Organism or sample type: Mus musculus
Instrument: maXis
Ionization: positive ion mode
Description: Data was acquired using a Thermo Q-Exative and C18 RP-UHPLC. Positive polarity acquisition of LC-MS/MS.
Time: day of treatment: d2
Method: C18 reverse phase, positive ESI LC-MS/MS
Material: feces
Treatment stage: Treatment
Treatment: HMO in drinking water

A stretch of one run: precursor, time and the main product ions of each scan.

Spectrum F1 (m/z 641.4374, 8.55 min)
641.4376 100
639.3979 5
563.3840 4
561.3492 3
580.7225 3
99.0798 3
331.2141 3
108.0886 3
581.3857 3
301.1606 3
313.1628 3
137.0126 3
353.1794 3
121.0153 3
204.0910 3
638.1240 3
589.6899 3
622.4155 3
628.4537 3
116.0803 3
448.3001 3
218.9468 2
621.4285 2
311.3010 2
90.9793 2
487.3188 2
354.1888 2
588.5994 2

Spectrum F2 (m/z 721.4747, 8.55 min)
721.4725 100
692.4638 7
692.9765 6
685.4681 6
699.8087 5
375.1952 5
536.4286 5
176.1407 5
620.2477 4
172.9829 4
102.1008 4
670.3647 4
249.1842 4
389.2538 4
347.2567 4
259.1161 4
87.0444 4
203.0642 4
441.3093 4
484.2955 4
218.9292 4
108.0859 4
143.0725 4
547.3126 4
210.0439 4
232.1264 4
343.9269 3
520.9426 3

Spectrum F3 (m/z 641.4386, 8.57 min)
641.4379 100
447.2945 6
244.1666 3
311.2924 3
156.8652 3
572.7393 3
639.4157 3
620.7128 3
623.3754 3
638.3953 3
426.7272 3
499.2972 3
510.0511 3
455.2914 3
315.3440 3
133.0898 3
188.1050 3
246.8704 2
333.2675 2
382.1978 2
122.0979 2
311.9009 2
331.2094 2
625.1436 2
462.9758 2
203.1292 2
293.2268 2
638.8520 2

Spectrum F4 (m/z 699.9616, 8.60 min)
699.9635 100
639.7630 13
117.0912 13
670.4578 11
301.1376 11
670.9547 10
389.2483 10
671.4650 10
133.0836 9
639.4061 9
343.2117 8
389.2147 8
419.2600 8
644.1082 8
651.4193 8
187.1260 8
503.3118 8
649.4318 8
639.4396 8
480.7926 7
640.0913 7
656.4368 7
98.0734 7
108.0857 7
273.1606 7
345.2144 7
240.9187 7
499.3147 7

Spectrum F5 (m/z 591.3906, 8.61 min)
589.4291 100
437.2433 85
495.3009 82
331.2175 58
313.2008 54
447.2947 50
278.9108 45
533.3383 45
117.0933 44
281.2030 44
341.2221 44
574.0376 43
389.7274 42
191.1284 41
589.6651 41
321.2383 40
505.3344 40
588.6855 40
301.1568 40
359.7208 40
477.2770 39
589.0329 38
295.1941 38
411.3330 38
528.8212 38
176.0342 36
233.0721 36
235.1222 36

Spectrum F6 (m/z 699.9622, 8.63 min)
699.9592 100
670.4601 11
593.3907 11
639.7533 11
617.4869 8
79.0568 7
644.4255 7
505.3343 7
659.1028 7
572.3190 7
535.3555 6
671.4859 6
175.1344 6
301.1469 6
411.2682 6
698.1097 6
115.0749 6
233.1788 6
421.2374 6
572.3571 6
331.2161 6
655.1584 6
559.6866 6
157.0543 6
123.0816 5
314.2290 5
358.1989 5
696.7552 5

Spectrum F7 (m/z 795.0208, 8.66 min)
795.0236 100
579.3698 8
405.2538 7
505.3340 7
99.0887 6
87.0462 6
463.2492 6
175.1400 6
621.4162 5
234.1792 5
186.1238 5
736.8130 5
131.0677 5
108.0898 5
395.0158 5
117.0939 5
506.3310 5
793.1902 5
285.1739 5
172.0948 5
397.6516 5
295.1599 4
463.3220 4
345.2009 4
161.0533 4
347.1821 4
635.6173 4
793.5128 4

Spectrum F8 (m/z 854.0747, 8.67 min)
854.0703 100
389.2511 11
820.4688 11
234.0838 10
415.2165 10
852.1154 10
206.1377 9
852.5469 9
233.1783 9
144.0990 9
186.1238 9
235.2136 9
123.1147 9
231.1307 9
380.8191 9
215.1450 8
382.8429 8
418.9803 8
142.0516 8
504.3290 8
535.1899 8
117.0900 8
331.1982 8
98.0694 8
329.1536 8
290.8925 7
375.2416 7
755.4899 7

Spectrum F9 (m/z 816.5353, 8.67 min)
816.5345 100
117.0918 19
447.2950 12
505.3400 11
709.4805 11
377.2931 10
291.2181 10
584.7462 10
788.5499 10
108.0878 10
235.1191 10
364.8516 10
176.1423 9
186.1238 9
630.2083 9
326.0161 9
175.1374 9
382.1975 9
567.3129 9
174.9965 9
781.5595 9
191.0899 9
247.1732 8
327.2269 8
373.2380 8
405.2393 8
520.1707 8
723.4805 8

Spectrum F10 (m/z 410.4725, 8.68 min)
410.4755 100
242.2848 14
214.2549 13
213.2426 7
327.2234 7
153.0052 6
353.3926 6
85.1023 6
244.8912 6
403.8926 6
331.6874 6
215.2591 5
255.0650 5
374.2341 5
123.1163 5
172.9882 5
193.1210 5
343.2160 5
303.1892 5
226.1025 5
343.9677 5
146.9483 5
175.1152 5
393.2997 5
192.1332 5
212.2538 5
322.0589 5
240.2778 5

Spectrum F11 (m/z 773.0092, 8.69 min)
773.0109 100
117.0892 9
419.2277 6
759.5269 5
771.5088 5
99.0822 4
215.1454 4
108.0838 4
508.3201 4
175.1368 4
744.5032 4
711.4426 4
137.0546 4
361.2388 4
715.1432 4
157.1220 4
431.2321 4
184.8868 3
718.2885 3
214.9880 3
344.9085 3
607.3835 3
652.4102 3
750.5629 3
394.1715 3
478.3164 3
737.0142 3
341.2448 3

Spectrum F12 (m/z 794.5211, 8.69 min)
794.5230 100
347.1680 10
765.5135 9
447.2914 7
579.3299 6
407.2355 6
731.4873 6
407.0510 6
163.0934 6
273.1676 5
371.2213 5
747.0161 5
792.1843 5
389.2690 5
271.2271 5
315.2385 5
519.9814 5
240.9207 5
186.1242 5
787.1566 5
205.1518 5
790.4340 5
469.3459 5
760.5189 5
766.3248 5
791.8262 5
90.9869 5
468.7948 5

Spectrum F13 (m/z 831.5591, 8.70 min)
831.5605 100
828.5382 12
175.1359 8
117.0901 7
577.5161 7
447.2924 6
495.2061 6
256.9649 6
563.3813 6
382.2332 6
446.7805 6
810.0320 5
829.8586 5
185.1194 5
496.3172 5
303.1373 5
763.5097 5
141.0538 5
475.3428 5
479.2690 5
669.4440 5
191.0298 5
319.1614 5
350.2529 5
732.8214 5
777.5037 5
341.1750 5
537.3455 5

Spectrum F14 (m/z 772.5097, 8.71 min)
772.5132 100
117.0890 12
419.2367 6
505.3332 5
108.0902 5
215.1458 4
690.9980 4
175.1332 4
745.0084 4
186.1245 4
327.2291 4
215.0962 4
447.2929 4
403.2704 4
245.1562 4
231.1618 4
367.0930 4
440.2878 4
739.4894 4
131.0761 3
285.1347 3
219.0268 3
535.3638 3
757.9184 3
650.4427 3
711.7568 3
731.4296 3
420.2502 3

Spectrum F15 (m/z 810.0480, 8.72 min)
810.0482 100
808.5273 11
505.3315 8
175.1392 7
158.0956 5
433.2416 5
215.1458 4
328.9241 4
233.1739 4
247.2555 4
511.4049 4
108.0843 4
115.0910 4
659.7643 4
99.0803 4
623.3971 4
240.9135 4
802.4921 4
313.3711 4
418.2213 4
618.4088 4
661.3417 4
117.0915 4
519.2210 4
806.1681 4
155.0063 4
197.1089 4
284.1855 4

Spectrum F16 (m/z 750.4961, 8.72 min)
750.4962 100
748.4733 6
747.4899 4
722.0307 4
748.1498 4
721.5028 4
175.1366 4
679.4507 3
201.1270 3
177.1224 3
206.9013 3
421.2025 3
305.2078 3
375.1957 3
665.4164 3
115.0398 3
747.8138 3
748.7789 3
271.1675 3
701.4364 3
261.0660 3
108.0864 3
251.8657 3
721.2873 3
542.6961 3
502.5557 2
509.7564 2
661.9618 2

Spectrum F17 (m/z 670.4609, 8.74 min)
670.4606 100
117.0920 4
505.3426 3
668.4188 3
610.0833 3
389.2512 3
667.4188 2
186.1301 2
373.2281 2
625.3977 2
506.3404 2
261.9084 2
390.7029 2
377.0168 2
519.3256 2
198.1179 2
626.0607 2
617.0159 2
118.0898 2
400.7595 2
563.3804 2
233.0792 2
447.2921 2
311.2879 2
343.2229 2
668.7776 2
184.9035 2
259.1521 2

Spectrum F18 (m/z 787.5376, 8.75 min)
787.5345 100
563.3978 6
87.0447 5
742.4933 5
117.0877 5
143.0896 4
313.1897 4
361.1809 4
750.4776 4
565.3680 4
403.2267 4
728.6638 4
299.1295 4
751.0063 4
99.0805 3
190.0479 3
205.1466 3
546.3752 3
758.5156 3
622.4349 3
292.1089 3
486.2063 3
320.8657 3
353.2216 3
392.2606 3
784.9959 3
296.0909 3
383.1131 3

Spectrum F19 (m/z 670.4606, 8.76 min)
670.4603 100
234.1790 2
313.2044 2
389.2633 2
667.5795 2
663.0825 2
331.2052 2
668.4265 2
307.1802 2
99.0784 2
616.0530 2
195.0990 2
173.0957 2
499.7520 2
366.9803 2
610.4236 2
617.0303 2
160.1167 2
232.8879 2
100.0365 2
519.2890 2
584.8931 2
390.9582 2
457.8287 2
175.1340 2
600.0919 2
611.0740 2
233.1853 1

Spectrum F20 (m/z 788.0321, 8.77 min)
788.0358 100
157.1048 7
333.1790 6
170.9681 6
151.0691 6
157.1238 6
447.3014 6
422.7871 6
525.0082 6
697.4302 6
373.2318 6
432.9851 6
658.4067 6
117.0906 5
244.1674 5
355.2493 5
681.4560 5
285.1347 5
392.2761 5
448.2912 5
87.0428 5
103.0373 5
322.7378 5
742.0488 5
202.1309 5
115.0697 5
609.7190 5
301.1924 5

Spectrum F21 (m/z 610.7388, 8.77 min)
610.7330 100
233.1823 33
327.2339 33
375.2393 27
157.1023 25
151.0715 24
447.3073 24
505.3258 24
351.2253 24
382.7278 22
532.0143 22
117.0926 21
423.1428 21
449.2682 21
608.0583 21
389.2473 21
432.7783 21
487.2016 21
528.3340 21
180.9991 20
335.2275 20
210.1273 19
567.3293 19
196.9834 19
240.9196 19
553.3366 19
407.2217 18
505.8098 18

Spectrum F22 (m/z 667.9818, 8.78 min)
665.1041 100
622.0344 70
117.0928 66
665.4637 61
175.1358 61
577.3691 60
663.4152 56
156.0849 54
116.0785 52
621.4063 52
482.2601 51
465.2943 50
151.0715 49
132.0761 47
402.2729 47
389.2518 46
640.4205 46
424.2845 45
595.1834 45
290.8700 45
352.2021 45
542.3030 45
610.0774 45
206.1329 44
505.3372 44
411.2418 43
635.7524 43
389.3090 43

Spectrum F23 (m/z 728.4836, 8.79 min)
728.4837 100
699.9881 9
703.4745 8
699.4856 8
117.0918 7
186.1277 7
177.1117 6
233.1831 6
284.9128 6
116.0804 5
382.1285 5
505.3321 5
389.2558 5
386.2433 5
385.2385 5
668.4469 5
144.0750 5
123.0930 4
700.5880 4
703.7991 4
179.1262 4
273.1940 4
331.1764 4
401.2642 4
559.4062 4
196.0228 4
307.0334 4
691.1643 4

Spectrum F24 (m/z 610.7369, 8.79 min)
610.7338 100
447.2964 24
461.2800 15
608.3766 12
137.1082 12
343.2235 12
505.3438 11
285.2283 11
429.2654 10
608.7236 10
496.3195 10
353.2059 9
512.3353 9
609.0349 9
144.0779 9
332.1765 9
470.2898 9
293.1524 9
298.1429 9
319.1643 9
425.2959 9
586.0466 9
331.2170 9
500.9697 9
115.0717 8
200.9171 8
473.3600 8
301.1447 8

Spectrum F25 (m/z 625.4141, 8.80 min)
622.0317 100
625.4059 80
623.0375 43
540.0086 27
623.3788 20
563.3680 17
117.0958 11
505.3331 11
184.8869 11
415.9660 11
558.1280 11
393.9768 10
45.9799 10
447.2952 10
455.9974 10
526.3383 10
166.0903 9
414.9706 9
199.0504 9
388.2423 9
316.8219 9
374.9769 9
488.3395 9
187.1183 9
502.2497 9
541.3763 9
115.0738 8
571.0469 8

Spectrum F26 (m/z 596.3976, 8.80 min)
596.3959 100
505.3240 30
255.1604 30
393.2103 27
108.0880 26
175.1337 26
240.8884 25
563.3665 24
312.3312 23
447.2946 23
331.2082 23
396.7136 23
467.3198 23
400.7507 22
186.1270 21
418.7657 21
115.0791 21
96.9272 20
388.2227 20
555.8525 20
522.3143 20
117.0886 19
237.1113 19
102.0648 19
233.1737 19
476.2927 19
89.0573 18
184.8890 18

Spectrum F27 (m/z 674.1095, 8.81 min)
674.1091 100
670.9587 61
670.4550 36
671.4595 31
671.9639 25
221.0016 15
505.3252 15
349.1832 12
435.2602 12
405.2434 11
117.0890 10
393.2136 10
137.1102 10
312.1922 9
670.5441 9
671.7646 9
344.0740 9
233.1783 9
519.3641 9
565.3554 9
180.1061 8
337.7169 8
615.0730 8
206.8949 8
342.7957 8
625.4253 8
644.3604 8
669.9305 8

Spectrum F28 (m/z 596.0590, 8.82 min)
596.0579 100
594.3358 16
505.3386 15
175.1348 14
523.3152 14
166.0916 13
429.2792 12
490.9102 12
360.2823 12
117.0912 12
563.4051 12
389.2548 11
103.0409 11
593.3795 10
583.3870 10
324.2705 10
419.2653 10
564.3782 10
99.0820 10
250.0351 10
491.2891 10
571.7156 10
173.0820 10
231.1640 9
234.1873 9
448.3205 9
299.0973 9
441.9689 9

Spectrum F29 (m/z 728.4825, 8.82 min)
728.4808 100
184.8911 9
477.3030 8
175.1346 7
699.9732 7
157.1192 7
699.4791 6
505.3240 6
302.2133 6
563.3553 5
97.0641 5
87.0453 5
94.0693 5
488.3193 5
673.4556 5
679.4324 5
255.1550 5
419.2674 5
645.5165 5
703.8209 5
331.2236 4
597.2976 4
117.0589 4
395.7472 4
117.0959 4
205.1286 4
569.3604 4
642.4342 4

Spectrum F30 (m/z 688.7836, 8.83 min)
688.7798 100
365.2201 22
686.4402 21
117.0891 16
136.0739 15
634.4175 15
146.0914 14
445.2935 14
686.7502 13
252.1267 13
397.7508 13
509.2953 13
634.0876 13
477.3024 13
629.7488 13
390.2220 13
563.3992 13
124.0850 12
667.0019 12
147.0710 12
385.3014 12
159.0739 12
476.2786 12
99.0820 12
188.1090 12
333.3217 12
441.2587 12
349.3597 11

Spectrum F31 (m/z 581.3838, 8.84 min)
581.3788 100
133.0863 26
579.3523 25
363.1987 17
454.2946 16
97.0699 15
429.2848 14
87.0433 13
269.1601 13
240.9341 13
487.3260 13
482.3018 12
579.0168 12
262.8378 12
489.3652 12
345.2327 12
535.5946 12
315.2036 11
70.0090 11
408.2542 11
461.2658 11
103.0373 11
280.2402 11
284.1877 11
375.2404 11
389.2734 11
402.2433 10
446.2880 10

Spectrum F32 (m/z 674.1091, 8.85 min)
674.1028 100
670.9646 34
671.4617 33
671.9564 20
670.4628 20
614.7300 14
433.2489 14
483.3037 12
157.1067 11
609.3884 10
377.2118 10
416.4854 9
103.0690 9
175.1372 9
144.0751 9
535.3553 9
463.2791 9
625.3964 9
645.0264 8
509.3235 8
134.0937 8
559.1649 8
393.2081 8
527.3361 8
87.0424 7
308.6754 7
115.0734 7
343.1489 7

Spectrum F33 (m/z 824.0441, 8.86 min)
824.0404 100
87.0443 13
390.2582 12
681.4444 11
744.3272 11
157.1302 11
299.8953 9
725.4686 9
301.2221 8
639.4795 8
295.0061 8
157.0992 8
420.7480 8
732.1310 8
758.2437 8
263.1892 7
514.9290 7
349.1814 7
235.1800 7
421.2416 7
584.2753 7
199.1003 7
400.2602 7
96.9211 7
578.6906 7
231.0913 7
317.0192 7
117.0931 7

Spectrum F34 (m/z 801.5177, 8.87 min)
801.5182 100
117.0896 6
175.1281 5
142.0900 5
115.0730 4
389.2477 4
157.0971 4
799.5635 4
87.0413 4
799.5001 4
563.3829 3
202.8628 3
306.1686 3
309.2059 3
99.0780 3
186.1181 3
255.1511 3
767.7112 3
799.4623 3
187.1261 3
406.7519 3
191.0296 3
593.3362 3
713.1026 3
753.0803 3
108.0821 3
738.4875 3
626.4125 3

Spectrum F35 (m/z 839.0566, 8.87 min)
839.0584 100
108.0830 10
157.1183 7
505.3348 7
226.9457 6
837.5197 6
99.0767 6
493.3234 5
115.0719 5
87.0450 5
186.1240 5
809.9457 5
783.5008 5
124.0811 5
506.3344 5
623.3663 5
801.0145 5
128.9917 5
465.2046 5
491.3087 4
319.1741 4
775.0434 4
217.2144 4
435.2583 4
447.2887 4
107.0697 4
467.3080 4
679.4594 4

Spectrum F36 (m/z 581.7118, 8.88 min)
581.7088 100
313.1928 21
579.3435 17
390.2637 15
301.1357 13
579.3829 13
367.2185 12
363.1945 11
447.2863 11
263.1373 11
141.0492 11
277.2328 11
371.2289 11
364.2035 11
541.3398 10
124.0789 10
301.2043 10
483.7852 10
157.0398 9
389.2520 9
177.1107 9
186.8896 9
260.8142 9
302.1435 9
355.9778 9
258.8368 9
391.3523 9
273.1633 8

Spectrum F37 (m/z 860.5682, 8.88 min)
860.5659 100
447.2906 13
828.5405 8
157.1021 7
186.1185 7
182.1183 6
364.2583 6
655.2872 6
266.0898 6
770.4896 6
857.5848 6
136.0581 6
645.3864 6
173.0994 6
377.2493 6
834.8411 6
704.4916 6
661.3928 6
818.0450 6
313.2741 6
437.1821 6
621.4006 6
179.0914 6
282.1833 6
163.0020 5
213.0622 5
589.5169 5
771.4833 5

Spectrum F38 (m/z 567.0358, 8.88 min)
567.0292 100
319.1763 28
158.9649 19
166.0876 19
87.0413 19
383.2841 17
429.2834 16
152.0772 16
311.2953 15
321.8185 15
564.0049 15
109.0765 14
565.3441 14
90.9836 14
505.3065 14
168.0662 14
115.0693 14
313.2870 13
445.2712 13
448.2917 13
495.3798 13
175.1256 13
283.2663 13
99.0806 13
266.9011 13
306.2069 13
225.1076 12

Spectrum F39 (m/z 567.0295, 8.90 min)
567.0257 100
404.7211 29
226.9491 23
447.2836 23
345.2094 21
403.0806 21
363.1964 21
537.3126 20
144.0715 20
177.1181 20
468.3045 18
175.1289 18
217.1211 18
505.2722 18
113.0769 18
232.8174 18
118.0932 17
387.2422 17
542.3470 17
154.0776 16
168.0694 16
333.2806 16
433.2167 16
463.2761 16
551.6924 16
565.0235 16
214.0068 16
476.7917 16

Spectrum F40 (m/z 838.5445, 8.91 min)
838.5452 100
783.4891 8
157.1177 8
175.1282 7
233.1664 6
667.4266 6
323.0249 6
448.2969 6
737.4800 6
151.0793 6
108.0871 5
117.0904 5
90.9744 5
446.6987 5
667.0261 5
371.2764 5
591.3458 4
115.0749 4
549.3137 4
549.8170 4
771.6182 4
782.8076 4
554.3572 4
772.4909 4
371.2266 4
505.3352 4
680.4211 4
239.1448 4

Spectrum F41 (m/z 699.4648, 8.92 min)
699.4648 100
117.0897 4
447.2831 3
389.2438 3
505.3257 3
99.0757 2
679.4536 2
680.4575 2
305.1518 2
506.3373 2
133.0831 2
445.2803 2
173.0785 2
206.1336 2
157.0986 2
184.8827 1
621.4043 1
331.2014 1
520.2827 1
679.1235 1
391.1847 1
690.8978 1
273.2043 1
621.1060 1
373.1498 1
173.1047 1
359.7361 1
367.6977 1

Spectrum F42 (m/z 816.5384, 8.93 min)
816.5352 100
450.2693 4
391.2390 3
244.1615 3
739.4729 3
787.9760 3
108.0856 3
621.4231 3
87.0425 3
331.2138 3
332.2002 3
157.0936 3
157.1198 3
723.0952 3
215.1610 3
705.4002 3
117.0921 3
563.3541 3
177.1111 3
215.1377 3
392.2509 3
419.2180 2
343.2378 2
208.8798 2
240.9385 2
756.4748 2
806.1387 2
115.0722 2

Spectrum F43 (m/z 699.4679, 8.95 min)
699.4677 100
447.2863 3
389.2456 2
644.7269 2
680.4594 2
621.3993 2
99.0784 2
117.0881 2
403.2289 2
697.7692 2
175.1298 2
405.2383 2
331.2041 1
157.1049 1
505.3273 1
503.3209 1
506.3277 1
90.0641 1
186.1242 1
141.0087 1
563.3692 1
298.0583 1
482.8311 1
283.1719 1
542.3239 1
592.8698 1
233.1740 1
397.1299 1

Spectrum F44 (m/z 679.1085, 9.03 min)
679.1078 100
117.0886 12
157.1256 10
87.0413 8
366.2265 8
175.1297 8
620.0718 8
418.2508 7
676.4592 7
133.0844 7
677.4532 7
449.2707 6
669.3903 6
583.3264 6
621.9033 6
175.0978 6
255.1595 6
188.0710 6
351.2477 6
333.1885 5
411.2520 5
549.8194 5
139.0706 5
179.1074 5
424.1134 5
430.1323 5
476.8024 5
144.0708 5

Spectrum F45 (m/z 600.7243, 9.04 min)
600.7184 100
598.5649 21
598.3892 17
117.0879 17
597.5472 17
313.1875 14
115.0738 14
421.1342 14
389.2517 12
393.1992 12
322.2217 12
537.3186 11
99.0609 11
151.0860 11
563.3765 11
570.3582 11
75.0236 11
195.1623 11
333.1721 11
157.1271 10
345.6864 10
505.3210 10
133.0902 10
365.2266 10
454.2851 10
175.1376 10
184.8809 10
227.0866 10

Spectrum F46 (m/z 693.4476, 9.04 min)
693.4415 100
621.4150 18
634.0829 17
166.0902 17
437.2100 12
634.7579 12
640.4117 11
329.2350 11
637.4106 11
133.0915 10
397.2214 10
691.4339 10
368.2151 10
331.9178 10
690.3489 10
691.3678 10
505.3422 10
101.0594 9
195.1095 9
339.1569 9
660.8054 9
272.1557 9
345.1943 9
662.4314 9
206.1350 9
411.2912 9
418.7673 9
633.9581 9

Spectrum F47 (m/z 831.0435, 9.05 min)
831.0424 100
770.8434 10
117.0887 9
447.2893 9
389.2524 8
175.1332 8
651.4442 7
817.3974 6
621.4106 6
251.1394 6
118.1081 5
634.8397 5
130.0846 5
801.2906 5
477.2837 5
582.3857 5
263.1439 5
507.1165 5
380.2324 5
273.1996 5
827.3454 5
535.3945 5
496.8324 5
670.4424 5
87.0413 5
652.3800 5
827.5513 5
159.1069 5

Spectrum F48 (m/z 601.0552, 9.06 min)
601.0574 100
315.1839 21
598.5695 16
598.4245 14
505.3287 13
103.0412 13
595.3763 12
151.0883 12
396.2398 12
535.2993 12
313.1960 11
251.0856 11
329.2373 10
99.0802 10
597.5570 10
115.0740 10
580.4055 10
599.0053 10
297.1125 9
175.1308 9
348.1743 9
175.1492 9
137.0966 9
418.2545 9
340.1678 9
417.7789 9
447.3240 9
484.3142 9

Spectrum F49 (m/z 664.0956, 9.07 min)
664.0952 100
409.2654 13
117.0895 12
108.0862 11
477.2982 10
432.2567 10
505.3206 9
425.2460 9
661.3954 9
662.3785 9
173.0743 9
541.3418 8
563.3646 8
89.0577 7
109.0702 7
309.1848 7
352.2552 7
468.2838 7
661.7549 7
605.3960 7
641.6694 7
625.3256 7
623.3802 7
118.0595 6
491.3229 6
186.0995 6
405.2643 6
615.3710 6

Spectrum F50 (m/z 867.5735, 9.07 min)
867.5746 100
175.1301 5
864.2085 5
489.3232 4
87.0450 4
174.0407 4
567.1581 4
309.7005 4
137.1035 4
161.1115 4
389.2654 4
177.1359 4
430.2680 4
609.3765 4
117.0897 4
166.1234 4
235.1554 4
609.3203 4
186.1266 3
504.1612 3
176.1346 3
865.5541 3
252.1546 3
758.5289 3
169.1244 3
377.2197 3
433.2455 3
830.5613 3

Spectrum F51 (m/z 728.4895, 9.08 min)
728.4881 100
117.0883 5
115.0712 5
505.3315 4
563.3726 4
477.2909 3
233.1700 3
175.1338 3
621.4166 3
725.5118 3
87.0485 2
363.2054 2
136.0647 2
179.1069 2
684.9463 2
186.1195 2
538.6637 2
527.3770 2
686.4326 2
704.1100 2
447.3004 2
151.9445 2
314.7282 2
389.2427 2
717.4286 2
219.7791 2
679.4456 2
680.4665 2
